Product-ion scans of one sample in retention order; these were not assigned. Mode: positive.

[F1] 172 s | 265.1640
72.0864 32
103.0585 10
110.0761 11
116.0752 14
117.0372 9
120.0851 100
121.0876 10
133.0802 4
145.0329 28
146.0630 3
149.0638 10
162.0597 3
166.0894 11
177.0594 28
203.0480 5
221.0591 12
247.0731 6

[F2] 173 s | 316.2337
72.0860 8
84.0855 3
86.1017 10
110.0756 5
113.0752 3
116.0754 4
127.0780 3
129.1069 5
130.0891 3
132.0492 8
134.0640 3
140.0848 5
150.0597 6
151.0651 5
159.1163 4
171.1538 7
173.1325 7
187.0908 6
230.0938 4
231.0791 28
233.1433 10
257.1053 4
259.1215 36
277.1326 100
284.1170 15
302.1267 39

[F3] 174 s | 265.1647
70.0711 4
72.0863 34
103.0586 8
110.0757 12
116.0754 13
120.0851 100
121.0892 9
145.0332 5
166.0893 8
177.0658 7
203.0472 4
219.0797 3
221.0603 10
247.0736 5

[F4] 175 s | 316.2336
70.0704 6
72.0857 16
84.0858 6
86.1006 9
110.0752 10
111.0590 4
116.0746 4
120.0852 6
129.1066 6
130.0889 6
132.0473 10
140.0866 4
146.0634 5
150.0593 7
151.0644 7
159.0940 4
159.1164 9
167.0855 5
171.1541 6
173.1311 8
202.1007 4
231.0795 35
233.1401 9
257.1036 4
259.1216 37
277.1324 100
284.1185 18
302.1265 33

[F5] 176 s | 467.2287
74.0658 9
86.1013 13
100.0810 46
102.0584 10
110.0766 16
120.0850 27
128.0749 9
129.1058 8
130.0555 15
130.0903 31
136.0800 15
147.1169 13
156.0801 7
166.0907 21
171.1524 47
172.0753 8
172.1561 8
173.0961 16
187.1493 15
191.0947 8
201.0881 13
201.1640 21
203.1086 8
209.1085 11
237.1017 23
317.2567 8
349.2129 13
465.3091 100

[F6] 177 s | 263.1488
70.0704 5
72.0866 6
84.0858 3
86.1007 3
103.0589 12
110.0760 7
116.0753 26
119.0891 3
120.0852 100
121.0882 6
130.0676 3
161.1367 4
166.0899 3

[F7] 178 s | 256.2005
84.0871 5
86.1008 4
95.0879 5
96.0859 5
105.0660 3
107.0908 3
108.0843 6
109.0714 4
110.0741 5
120.0882 5
122.1013 4
123.1083 4
130.0897 4
136.1166 3
198.1530 4
218.1562 3
220.1738 63
221.1781 8
237.1041 6
238.1832 100
239.1847 8

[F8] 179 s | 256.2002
84.0860 4
94.0711 4
96.0854 6
108.0863 4
120.0855 4
192.1794 4
198.1509 4
220.1730 59
221.1777 7
237.1070 3
238.1827 100
239.1864 10

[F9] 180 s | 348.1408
86.1023 10
105.0623 9
110.0755 8
120.0500 4
120.0843 4
129.1082 7
130.0769 4
130.0908 4
132.0485 58
133.0527 7
136.0807 6
146.0656 5
147.1184 5
152.0796 5
155.0858 4
156.0794 3
173.1323 6
176.0738 7
187.1104 5
206.1153 5
211.0892 5
216.1157 9
244.1113 45
245.1144 4
248.1426 8
329.1137 12
330.1222 100
331.1272 15

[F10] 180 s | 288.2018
72.0866 26
84.0853 5
86.1017 37
91.0591 3
110.0762 18
120.0848 6
129.1061 100
130.0679 4
130.1100 5
130.1257 4
132.1060 7
143.1219 12
147.1152 7
156.0833 5
157.1023 4
158.0963 3
159.0974 4
168.0876 5
170.1014 10
180.0828 5
215.1013 6
216.1055 7

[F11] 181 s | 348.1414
70.0711 6
86.1017 15
105.0609 9
110.0745 8
120.0853 6
129.1071 9
130.0917 5
132.0486 49
133.0512 6
136.0810 6
141.1074 4
147.1165 6
155.0855 5
173.1334 10
187.1099 8
211.0876 7
216.1155 6
244.1103 36
244.1674 4
245.1163 6
248.1455 9
263.1409 4
285.0920 4
311.1059 5
313.0991 5
329.1147 12
330.1227 100
331.1273 14

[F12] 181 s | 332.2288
70.0708 4
72.0856 7
86.1015 14
101.0755 6
104.0555 4
105.0616 32
110.0767 5
110.1008 4
120.0843 9
128.1111 13
129.1079 6
132.0483 100
133.0540 15
134.0628 4
136.0802 5
137.0524 7
146.0620 4
147.1177 5
155.1225 5
170.0638 5
173.1322 60
174.1369 4
188.0769 4
201.1279 4
216.1171 10
244.1118 35
313.0948 5
330.1227 41

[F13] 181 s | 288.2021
70.0709 5
72.0863 28
84.0854 12
86.1009 29
110.0771 24
112.1152 5
120.0851 6
129.1068 100
130.0730 5
130.1081 6
130.1265 11
132.1063 13
133.1069 6
143.1222 16
147.1105 5
156.0825 7
157.1042 7
168.0840 7
169.0887 5
170.1006 50
171.1043 7
180.0857 11
182.0993 6
210.0954 8
215.1052 14
216.1061 17
226.0912 8
286.1048 10

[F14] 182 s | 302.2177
70.0721 12
72.0866 59
84.0855 22
86.1018 77
100.0800 9
110.0763 33
116.0735 10
120.0861 18
129.1061 12
130.0910 16
131.0903 8
132.1066 18
136.0820 12
143.1214 100
144.0871 11
144.1059 19
144.1243 10
147.1187 16
156.0763 13
157.1387 28
159.0957 9
166.0661 10
171.1173 9
185.1678 9
195.0956 47
207.0910 11
214.1004 10
285.1260 19

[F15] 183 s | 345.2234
72.0865 45
84.0856 25
86.1012 61
110.0753 17
127.0913 24
130.0902 17
132.0494 14
132.1026 11
136.0814 16
141.1074 29
142.0901 40
152.0732 12
159.0927 12
166.0903 34
169.1024 35
183.1169 12
187.1109 100
188.1168 12
201.1268 12
203.1066 12
211.0922 11
212.0942 43
213.1016 12
229.1238 29
246.1509 18
283.1119 17
329.1165 25
330.1198 12

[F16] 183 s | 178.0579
104.0547 14
105.0416 4
108.0485 5
110.0646 12
120.0843 7
128.0542 20
129.0402 5
130.0672 5
132.0488 100
133.0553 7
136.0449 13
146.0642 18
150.0536 3
160.0434 10

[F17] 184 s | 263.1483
70.0704 4
84.0843 4
103.0584 11
110.0731 3
113.0757 4
116.0756 28
120.0852 100
121.0877 8
146.0643 4
150.0592 5
203.0834 6
234.1269 23
235.1314 3
261.1320 3

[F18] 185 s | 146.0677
77.0478 3
91.0600 11
95.0559 4
101.0421 3
105.0506 5
117.0630 7
118.0694 6
119.0551 5
128.0542 100
129.0497 21
130.0462 3
146.0642 39

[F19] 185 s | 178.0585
95.0547 10
104.0539 16
110.0636 15
128.0541 100
129.0331 27
129.0578 22
130.0701 23
132.0485 82
135.0364 10
146.0627 93
150.0590 10

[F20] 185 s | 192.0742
118.0693 6
128.0536 51
129.0540 5
132.0483 12
146.0641 100
147.0671 7

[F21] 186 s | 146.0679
91.0585 16
95.0544 3
101.0445 4
105.0494 12
117.0617 16
119.0538 4
128.0538 100
129.0499 40
130.0467 4
146.0644 45

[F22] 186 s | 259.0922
70.0701 6
83.0653 3
84.0855 8
110.0759 4
116.0545 4
116.0749 4
120.0852 23
128.0565 4
133.0796 6
143.0584 3
146.0623 10
158.0747 7
170.0742 26
186.0704 4
188.0858 99
189.0868 10
198.0697 4
206.0957 8
214.0646 89
215.0639 13
216.0796 18
229.0611 5
232.0744 100
233.0778 11
234.0819 4
238.0414 4
241.0793 6
257.1909 4

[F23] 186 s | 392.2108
70.0706 39
72.0852 14
84.0481 9
84.0863 13
86.1013 100
103.0614 13
110.0752 23
120.0850 75
121.0869 12
129.1066 17
130.0915 11
136.0806 35
146.0637 14
147.1173 12
155.0861 8
156.0800 11
165.0611 10
166.0611 8
167.0855 18
181.1030 13
182.0850 22
185.1682 70
187.1108 17
209.0952 11
213.1623 13
225.1037 10
279.1375 83
280.1376 10

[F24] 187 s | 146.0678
75.0286 4
77.0443 3
91.0588 20
95.0537 3
105.0485 7
117.0619 8
118.0690 7
128.0537 100
129.0508 30
130.0451 6
146.0646 34

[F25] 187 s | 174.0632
91.0588 5
104.0533 9
105.0532 3
117.0619 4
118.0696 6
128.0541 100
129.0518 17
130.0681 4
132.0484 41
133.0518 4
146.0640 82
147.0695 4

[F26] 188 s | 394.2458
70.0705 37
72.0866 19
84.0849 8
86.1018 94
110.0746 20
116.0744 13
120.0855 28
129.1053 11
130.0908 8
136.0800 44
146.0637 10
150.0653 9
156.0817 11
181.1007 13
182.0855 17
183.1529 9
185.1673 54
186.1711 11
213.1607 8
215.1243 7
237.1264 9
241.1440 9
249.1365 11
263.1412 12
266.0386 18
279.1369 100
280.1423 19
376.1570 7

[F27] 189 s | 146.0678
77.0440 5
91.0594 18
101.0432 4
105.0489 9
117.0617 9
118.0686 7
119.0533 3
128.0537 100
129.0502 33
130.0487 5
146.0642 38

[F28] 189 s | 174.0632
91.0598 12
104.0536 11
105.0500 4
117.0624 4
118.0703 11
128.0538 100
129.0505 17
132.0484 52
133.0494 3
146.0646 78
147.0668 10

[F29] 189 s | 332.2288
72.0859 46
74.0649 25
86.1004 56
110.0758 53
120.0850 48
123.0490 75
127.0908 46
128.1110 42
132.1062 40
136.0794 58
137.0633 18
143.1225 26
146.0648 18
149.0638 30
155.1215 14
156.0814 71
158.0949 16
163.0791 22
173.1326 55
175.0788 100
175.1237 21
187.1483 27
201.1255 21
215.1418 18
220.0078 15
233.1536 76
237.1238 17
253.1323 17

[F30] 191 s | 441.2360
86.1010 5
120.0851 46
130.0688 7
132.0855 14
136.0796 9
162.0938 5
171.0837 6
198.0948 43
199.0968 6
202.0894 7
210.1152 11
212.1316 6
228.1054 12
230.1216 18
246.1158 15
258.1385 6
264.1266 52
265.1286 12
279.1753 14
291.1716 5
311.1776 12
357.1832 100
358.1879 24
359.1966 10
387.1924 11
405.2047 31
406.2080 7
423.2190 6

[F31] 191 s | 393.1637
70.0715 6
72.0863 9
86.1017 21
110.0757 21
120.0850 15
129.1057 6
130.0902 7
136.0789 9
165.0585 6
166.0627 4
182.0851 6
185.1682 9
204.0937 5
216.0914 100
217.0943 16
218.1017 5
230.1075 12
231.1145 5
240.0907 45
241.0914 7
246.1002 11
258.1030 5
268.0893 6
272.1167 9
279.1385 18
280.1396 4
300.1128 56
301.1130 8

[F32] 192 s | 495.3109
84.0856 7
98.1013 5
100.0803 14
112.1164 25
129.1429 14
155.1220 35
169.1378 5
171.1527 6
212.1792 5
213.0945 8
225.0942 27
229.2057 10
253.0896 12
271.1002 10
324.1622 7
350.1770 17
351.1814 5
368.1899 6
421.2150 37
422.2183 12
438.2406 5
452.2563 30
453.2589 11
466.2722 100
467.2753 31
468.2780 5
478.2717 45
479.2762 15

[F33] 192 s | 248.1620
84.0857 15
91.0591 9
103.0582 7
104.0659 6
107.0538 8
112.1166 23
113.0755 12
119.0537 6
120.0614 9
129.1418 4
131.0532 10
147.0481 3
155.1220 58
156.1255 4
163.0430 4
178.0811 4
179.0892 7
181.0684 4
182.0760 6
197.0995 5
197.1320 3
207.0843 6
210.0710 16
211.0766 6
225.0945 100
226.0983 16
229.2058 3

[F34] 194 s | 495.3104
84.0863 8
98.1009 5
100.0805 16
112.1166 27
129.1428 18
155.1219 43
169.1370 6
171.1527 7
212.1784 5
213.0944 7
225.0945 28
229.2057 12
253.0890 14
271.0999 11
324.1627 8
350.1773 18
351.1794 5
368.1902 7
421.2144 41
422.2178 13
438.2408 7
452.2564 29
453.2584 11
466.2721 100
467.2755 33
468.2778 6
478.2720 47
479.2755 16

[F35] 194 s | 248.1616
84.0856 12
91.0584 8
103.0580 4
104.0655 5
107.0543 10
112.1164 23
113.0753 10
119.0533 7
120.0608 9
131.0539 10
155.1225 58
156.1257 3
163.0429 4
178.0809 4
179.0886 7
181.0682 4
182.0774 5
197.0987 7
207.0846 5
210.0705 15
211.0766 6
212.1808 3
225.0943 100
226.0980 13
229.2066 3

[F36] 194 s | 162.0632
89.0436 23
116.0544 100
117.0563 11
120.0515 7
126.0348 5
144.0478 69

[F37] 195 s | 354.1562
84.0864 18
86.1022 11
110.0749 14
120.0852 22
130.0697 57
131.0906 10
134.0631 22
136.0799 25
150.0589 100
152.0739 98
153.0791 11
157.0800 12
159.0932 15
159.1186 15
163.0912 41
181.1016 15
207.0818 16
225.0919 41
229.1250 21
249.1045 29
263.1242 17
267.1161 15
275.1209 24
279.1134 13
280.1234 16
281.1310 33
292.1487 12
293.1335 19

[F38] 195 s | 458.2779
72.0863 13
86.1017 4
107.0535 10
120.0845 6
123.0491 8
136.0800 15
149.0639 4
165.0583 6
201.0593 8
205.1370 19
206.1212 100
207.1233 12
220.1380 8
221.1315 14
222.1166 78
223.1199 12
223.1465 4
236.1316 8
276.2101 14
277.1936 14
292.2045 13
293.1907 12
294.2193 12
310.2178 11
323.0951 10
422.1631 5
441.2396 19
442.2441 7

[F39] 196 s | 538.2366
72.0858 5
86.1003 4
129.1064 3
136.0801 7
147.1139 3
159.0947 3
206.1206 38
207.1237 6
220.1380 4
221.1331 4
222.1160 38
223.1198 6
223.1489 5
276.2061 4
277.1942 26
278.1974 7
292.2065 8
293.1902 12
294.2202 37
295.2236 6
302.0733 10
310.2166 21
441.2414 11
442.2426 5
458.2664 100
459.2710 29
460.2758 6

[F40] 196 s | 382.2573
70.0695 9
84.0848 5
86.1020 19
110.0756 100
111.0793 5
116.0754 7
120.0849 21
127.0911 5
136.0806 12
137.0602 5
138.0698 6
142.0892 7
143.0915 5
156.0825 8
157.1055 6
159.0922 10
162.0614 5
166.0909 5
169.1338 5
173.1360 6
175.1223 5
178.1379 26
187.1109 29
206.1326 5
223.1581 28
251.1539 20
336.1924 12
346.2250 6

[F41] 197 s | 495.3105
84.0859 7
98.1010 5
100.0803 14
112.1165 25
129.1427 16
155.1218 35
169.1376 6
171.1528 6
213.0943 8
225.0941 26
229.2056 9
253.0889 12
271.0993 10
324.1614 8
350.1778 17
351.1809 5
368.1882 7
369.1856 5
421.2141 39
422.2182 12
438.2403 6
452.2563 31
453.2602 11
466.2719 100
467.2743 35
468.2772 5
478.2717 45
479.2750 15

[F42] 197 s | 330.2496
72.0866 78
73.0899 6
84.0490 3
86.1010 18
110.0761 16
116.0751 5
120.0842 5
130.0895 6
131.0880 3
132.1060 10
136.0801 8
143.1586 3
147.1205 3
149.0650 3
153.0697 3
158.0948 4
162.0594 3
171.1532 100
172.1569 7
173.1330 10
174.0568 4
185.1692 8
199.1476 16
206.1224 4
231.1748 18
240.1059 4
268.1000 6
269.1049 3

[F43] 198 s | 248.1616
84.0858 16
91.0589 11
103.0583 6
104.0666 7
107.0538 17
110.1019 4
112.1164 25
113.0758 13
119.0534 9
120.0608 11
121.0685 3
129.1429 5
131.0531 11
153.1060 3
154.0809 3
155.1219 62
156.1257 7
163.0432 4
178.0817 5
179.0889 7
182.0757 8
197.0990 6
207.0838 6
210.0715 17
211.0779 4
225.0941 100
226.0972 15
229.2059 4

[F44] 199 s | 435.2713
70.0706 31
72.0864 22
84.0861 20
86.1019 91
89.0649 15
120.0850 11
129.1061 36
130.0901 23
133.0904 15
136.0801 13
141.1067 12
147.1165 37
185.1687 100
197.1326 12
199.1115 93
200.1136 15
204.1380 68
215.1425 27
227.1053 100
228.1077 14
283.1446 25
301.1547 33
318.1803 65
319.1838 11
329.1852 28
340.1921 20
414.2361 14
431.2625 24

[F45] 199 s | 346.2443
74.0668 8
84.0497 5
84.0851 4
86.1017 37
87.1057 6
95.0664 3
101.0753 14
105.0757 3
110.0756 8
120.0850 11
124.1142 4
129.1065 4
130.0905 9
133.0672 3
142.1272 23
143.1201 11
147.1159 7
157.1052 4
158.1075 4
159.0833 4
169.1373 5
171.1184 4
173.1339 4
187.1482 100
188.1505 10
215.1443 5
240.1074 4
245.1866 4

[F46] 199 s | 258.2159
81.0743 4
84.0861 6
95.0910 5
112.1165 11
113.0749 3
129.1429 3
155.1214 15
222.1884 40
223.0775 3
223.1914 5
225.0949 16
240.1991 100
241.2021 12
251.0733 17
252.0766 3

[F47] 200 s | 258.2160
70.0702 4
81.0747 6
84.0863 12
95.0900 6
107.0533 5
112.1161 18
113.0749 5
119.0534 4
129.1433 9
131.0533 4
135.0485 6
155.1223 26
156.1252 3
222.1886 33
223.0802 7
223.1937 4
225.0943 29
226.0976 5
240.1992 100
241.2030 12
251.0735 29
252.0768 6

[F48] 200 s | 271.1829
84.0862 16
103.0590 4
107.0536 100
108.0576 11
110.0760 4
112.1165 41
113.0757 11
119.0541 4
121.0702 8
129.1433 7
132.0606 4
133.0686 4
134.0760 6
135.0486 18
148.0549 7
149.0634 3
150.0717 56
151.0777 8
155.1221 58
156.1239 4
163.0790 22
165.0947 20
191.0739 49
192.0780 4
197.1320 5
206.1218 11
212.1811 4
229.2054 5

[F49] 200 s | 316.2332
84.0853 3
86.1012 100
87.1046 6
103.0587 3
110.0755 8
120.0847 11
130.0917 5
132.1082 3
146.0629 4
156.0851 4
157.1377 86
158.1006 4
158.1421 8
159.0948 4
175.1230 4
185.1333 3
185.1685 5
188.0729 5
245.1864 3

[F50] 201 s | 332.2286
72.0878 7
84.0845 5
86.1013 48
110.0749 7
120.0850 6
123.0482 6
128.1104 12
129.1131 4
130.0898 4
132.0879 4
132.1059 3
133.1048 3
136.0791 7
147.0477 3
149.0608 4
160.0892 3
171.1520 5
173.1324 100
174.1364 8
225.0923 3
313.1212 4

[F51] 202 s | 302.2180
69.0751 4
84.0864 4
86.1016 100
87.1055 5
107.0535 8
132.1056 23
143.1223 66
144.1254 5
171.1175 8
189.1269 10
206.1209 4
218.1562 8

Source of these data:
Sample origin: Mus musculus
Acquired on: impact
Preparation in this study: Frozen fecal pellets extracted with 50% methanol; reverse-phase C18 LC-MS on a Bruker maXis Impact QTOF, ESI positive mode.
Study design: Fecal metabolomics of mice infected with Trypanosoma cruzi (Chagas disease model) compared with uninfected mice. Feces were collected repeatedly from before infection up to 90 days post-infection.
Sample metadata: material: feces; time: day 49 post-infection; latitude and longitude as deposited: 32.84 N, 117.26 W; extract: 50% methanol; treatment: Trypanosoma cruzi infection (CL+Luc); method: LC-MS C18 positive ESI, maXis Impact; health: Chagas disease (infected); infection phase: post
